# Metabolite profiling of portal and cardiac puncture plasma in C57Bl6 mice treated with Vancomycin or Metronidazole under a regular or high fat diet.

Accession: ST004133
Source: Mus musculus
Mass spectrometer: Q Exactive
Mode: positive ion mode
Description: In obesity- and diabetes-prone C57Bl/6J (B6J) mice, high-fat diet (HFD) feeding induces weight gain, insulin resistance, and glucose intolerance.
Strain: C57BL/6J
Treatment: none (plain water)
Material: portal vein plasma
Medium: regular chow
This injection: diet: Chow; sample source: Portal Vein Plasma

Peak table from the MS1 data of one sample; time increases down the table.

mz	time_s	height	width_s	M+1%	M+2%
710.647	463	3.3e5	2	-	-
130.086	463	3.2e5	2	-	-
254.159	463	2.3e5	3	-	-
612.711	463	1.9e5	2	-	-
642.252	463	2.1e6	3	31	13
252.044	463	8.5e5	4	-	-
715.273	463	1.8e5	3	-	-
462.764	463	1.8e5	3	-	-
630.309	464	9.2e5	5	28	-
131.090	464	2.6e5	4	-	-
506.356	464	2.5e5	2	-	-
702.212	464	2.2e5	2	-	-
668.268	464	1.8e5	1	-	-
86.096	464	1.3e6	5	-	-
618.252	464	6.4e5	4	36	-
279.937	464	6.4e5	3	-	-
714.269	464	4.4e5	4	-	-
549.372	464	2.2e5	3	-	-
710.238	464	2.0e5	4	-	-
667.255	464	1.7e5	2	-	-
363.897	464	5.2e5	3	-	-
345.887	464	2.3e5	3	-	-
261.926	465	6.2e5	3	-	-
347.923	465	4.0e5	3	-	-
329.913	465	2.1e5	3	-	-
431.884	465	1.7e5	2	-	-
130.122	465	7.0e5	5	-	-
527.377	465	6.3e5	4	-	-
130.086	465	6.0e5	7	-	-
666.252	465	5.2e5	3	-	-
247.127	465	4.0e5	3	-	-
207.205	465	2.3e5	3	-	-
650.278	465	2.3e5	3	-	-
584.310	465	1.5e6	4	35	-
223.971	465	1.3e6	3	-	-
184.072	465	5.1e5	5	-	-
245.952	465	3.7e5	3	-	-
719.334	465	2.0e5	2	-	-
225.969	465	2.0e5	3	-	-
331.950	465	1.9e5	2	-	-
210.939	465	1.7e5	6	-	-
102.054	465	1.8e6	3	5	-
74.060	465	8.5e5	3	-	-
644.269	465	7.5e5	3	37	-
207.997	465	7.1e5	3	4	-
263.963	465	2.6e5	3	-	-
100.111	465	1.7e5	5	-	-
180.002	466	1.6e6	3	-	-
130.049	466	1.5e6	3	7	-
566.317	466	1.0e6	3	26	-
628.294	466	5.4e5	2	32	-
556.276	466	3.1e5	3	-	-
104.070	466	3.1e5	3	-	-
279.099	466	1.7e5	3	-	-
84.044	466	2.6e5	4	-	-
548.309	466	1.5e6	3	29	-
192.023	466	1.9e5	3	-	-
164.028	467	3.0e5	3	-	-
532.277	467	2.5e5	3	42	-
376.205	467	2.1e5	2	-	-
102.127	467	2.6e6	5	-	-
580.276	467	7.7e5	3	33	-
154.097	467	3.7e5	3	-	-
180.903	467	2.0e5	4	-	-
242.924	467	1.7e5	5	-	-
150.112	467	7.9e5	3	4	-
127.086	467	2.3e5	3	-	-
142.947	467	2.0e5	4	-	-
532.335	468	3.2e5	3	29	-
282.117	468	2.7e5	3	-	-
316.209	468	1.8e5	2	-	-
626.278	468	4.4e5	8	-	-
181.961	468	3.3e5	3	-	-
564.302	468	2.5e5	2	39	-
134.080	468	2.3e5	5	-	-
102.127	469	2.1e6	1	-	-
246.168	469	9.9e5	5	16	-
150.013	469	3.2e5	4	-	-
86.096	469	8.9e5	2	4	-
128.106	469	4.1e5	6	-	-
610.304	469	2.7e5	4	-	-
118.085	469	1.1e6	6	5	-
560.289	469	7.5e5	3	39	-
165.987	469	5.1e5	3	-	-
423.272	469	1.8e5	3	-	-
88.039	469	3.6e5	3	-	-
500.348	470	2.3e5	4	-	-
130.082	470	2.1e5	4	-	-
502.310	470	1.7e5	1	-	-
508.337	470	8.6e5	4	30	-
602.279	470	7.0e5	6	-	-
270.579	470	1.9e5	2	-	-
497.378	470	5.4e5	5	-	-
777.980	470	2.8e5	3	86	-
318.189	470	2.1e5	2	-	-
118.064	471	2.6e5	31	-	-
124.333	471	1.8e5	4	-	-
124.082	471	8.0e5	5	-	-
523.344	471	5.3e5	2	-	-
510.389	471	5.3e5	4	-	-
